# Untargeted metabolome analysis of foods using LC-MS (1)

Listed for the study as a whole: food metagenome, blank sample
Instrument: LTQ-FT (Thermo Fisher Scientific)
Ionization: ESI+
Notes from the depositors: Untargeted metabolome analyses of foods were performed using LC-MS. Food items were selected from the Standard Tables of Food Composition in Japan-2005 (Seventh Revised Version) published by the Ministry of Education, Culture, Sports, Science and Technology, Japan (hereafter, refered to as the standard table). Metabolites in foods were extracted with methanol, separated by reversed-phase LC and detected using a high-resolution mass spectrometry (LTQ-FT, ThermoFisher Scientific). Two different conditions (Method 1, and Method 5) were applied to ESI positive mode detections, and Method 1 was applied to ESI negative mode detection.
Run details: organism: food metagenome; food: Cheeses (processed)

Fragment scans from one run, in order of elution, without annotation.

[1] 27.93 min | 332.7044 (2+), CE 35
324.329:999 423.365:34 499.386:68 500.404:30 517.383:51 536.313:118

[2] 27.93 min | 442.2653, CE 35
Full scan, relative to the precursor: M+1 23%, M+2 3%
213.098:36 230.127:999 231.098:279

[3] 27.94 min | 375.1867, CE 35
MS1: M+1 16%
226.109:37 244.050:93 339.130:85 340.101:118 357.144:999 358.219:39

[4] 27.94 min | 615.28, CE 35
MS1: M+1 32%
209.102:31 222.105:69 240.257:91 242.012:32 247.124:999 323.204:91 333.222:49 351.261:524 358.110:321 369.305:623 373.436:62 376.231:266 466.362:223 468.302:60 484.351:117 517.405:37 579.275:73 596.359:62 597.349:617 598.247:39 602.189:33 603.299:55 606.436:40

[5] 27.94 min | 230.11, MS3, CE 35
69.860:55 115.965:78 132.959:246 212.011:82 213.098:999

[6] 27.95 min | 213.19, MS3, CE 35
70.027:999 125.168:131 140.912:232 144.046:111 167.345:349 169.074:306 184.996:930

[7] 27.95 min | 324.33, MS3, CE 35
120.020:258 166.043:116 197.119:87 225.115:105 240.157:130 250.749:73 258.162:57 294.244:74 300.613:35 301.386:107 306.593:160 309.770:38 315.649:999 316.360:112

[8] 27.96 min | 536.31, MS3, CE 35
215.126:67 242.942:492 294.162:999 371.304:185 389.451:30 423.312:172 500.351:168 501.625:261 518.515:410

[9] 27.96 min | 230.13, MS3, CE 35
69.925:59 115.966:60 133.017:270 212.400:196 213.056:999

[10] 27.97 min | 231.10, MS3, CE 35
69.940:65 115.985:32 116.820:43 133.097:98 134.045:82 213.255:211 214.050:999

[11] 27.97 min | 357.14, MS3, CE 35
132.056:280 225.929:266 294.190:126 311.107:87 321.804:201 339.118:755 340.029:999

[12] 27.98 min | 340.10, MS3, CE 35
133.411:68 294.135:999 312.030:104 321.389:378 322.040:390

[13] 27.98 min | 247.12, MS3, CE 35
149.723:999 199.225:607 200.905:467 229.144:175

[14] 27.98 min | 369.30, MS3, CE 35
129.002:37 205.280:71 222.216:999 240.212:851 303.041:33 324.084:212 351.205:857

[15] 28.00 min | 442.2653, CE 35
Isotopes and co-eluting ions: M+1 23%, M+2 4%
213.166:47 230.107:999

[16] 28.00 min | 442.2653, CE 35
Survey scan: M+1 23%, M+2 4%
213.098:34 230.128:999 231.167:132

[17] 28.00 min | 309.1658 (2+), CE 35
173.061:106 201.013:339 300.236:197 417.310:999 418.319:68 486.244:49 546.424:56

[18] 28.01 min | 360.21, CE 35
147.929:70 185.072:177 213.099:999 350.808:31

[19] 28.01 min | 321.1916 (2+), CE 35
263.127:234 298.345:59 312.776:999 362.318:59 379.365:232 494.404:39 513.359:35

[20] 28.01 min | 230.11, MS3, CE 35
69.905:78 116.020:58 133.014:245 212.172:144 213.058:999

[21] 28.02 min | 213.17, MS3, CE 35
69.850:994 185.020:999

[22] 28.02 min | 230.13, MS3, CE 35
69.914:85 115.999:80 132.973:264 212.169:102 213.133:999

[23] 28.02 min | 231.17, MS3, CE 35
69.937:41 70.972:35 116.078:39 117.075:42 133.052:125 134.017:111 213.294:145 214.168:999

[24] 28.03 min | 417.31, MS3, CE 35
251.196:60 268.177:37 269.100:126 271.221:53 286.190:356 288.260:999 304.287:942 339.286:39 364.406:33 365.398:68 382.380:230 399.326:522 400.296:215

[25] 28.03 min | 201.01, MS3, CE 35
154.860:76 172.994:999 184.102:206

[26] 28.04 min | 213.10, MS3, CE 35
185.099:999

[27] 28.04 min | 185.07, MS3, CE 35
71.893:119 86.026:999 113.885:111 156.603:32

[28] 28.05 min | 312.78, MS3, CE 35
110.043:30 120.104:54 137.842:38 239.172:145 245.169:32 263.226:999 264.055:64 279.127:86 289.721:443 290.347:68 298.269:236 303.530:132

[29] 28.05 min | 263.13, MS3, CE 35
166.018:408 217.064:999 244.901:322

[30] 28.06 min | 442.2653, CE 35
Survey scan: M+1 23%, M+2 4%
213.093:34 230.104:999 231.104:84

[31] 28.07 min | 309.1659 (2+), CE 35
173.035:114 201.094:361 291.543:30 300.224:173 417.357:999 418.344:63 486.413:37 546.527:66

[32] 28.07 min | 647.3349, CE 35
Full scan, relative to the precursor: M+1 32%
317.227:37 329.146:36 347.179:64 394.139:48 411.303:134 429.239:148 430.340:87 448.314:229 480.342:44 481.365:54 498.298:211 499.294:46 516.271:362 593.440:43 611.360:146 612.375:95 629.344:999 630.477:100

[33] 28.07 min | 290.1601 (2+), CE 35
186.167:34 219.126:260 247.097:555 333.225:999 334.304:76 480.300:443 481.485:50

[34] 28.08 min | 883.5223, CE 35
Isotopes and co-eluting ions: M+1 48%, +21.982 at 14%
368.248:36 442.101:999 457.290:103 515.907:60 519.589:102 585.315:45 667.459:71 675.696:162 741.151:91 774.794:63 798.665:214 802.415:167 803.761:122 839.466:32 864.843:145 865.942:152

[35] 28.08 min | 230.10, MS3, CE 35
69.894:94 116.020:83 133.020:289 212.167:124 213.054:999

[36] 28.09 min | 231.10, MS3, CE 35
70.034:74 116.987:32 133.057:146 134.016:97 213.107:114 214.141:999

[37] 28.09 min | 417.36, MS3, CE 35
251.203:63 268.329:56 269.228:198 271.328:31 286.226:503 287.157:40 288.363:817 304.232:999 339.354:42 365.333:51 382.291:198 399.422:629 400.352:194

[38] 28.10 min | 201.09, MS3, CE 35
155.082:37 173.085:999 184.020:250

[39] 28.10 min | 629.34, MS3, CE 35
222.281:37 266.201:79 282.314:58 301.254:41 312.809:30 327.504:34 329.151:124 347.226:86 394.259:51 411.302:64 412.259:63 413.320:120 430.308:999 463.223:31 480.345:214 481.431:62 498.400:165 541.158:36 568.521:48 576.416:37 585.403:69 593.486:98 594.417:217 595.457:36 611.370:954 612.407:304

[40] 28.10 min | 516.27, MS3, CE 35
198.155:44 300.241:53 317.238:447 358.174:49 370.229:37 388.162:86 481.219:190 498.284:999 499.310:221
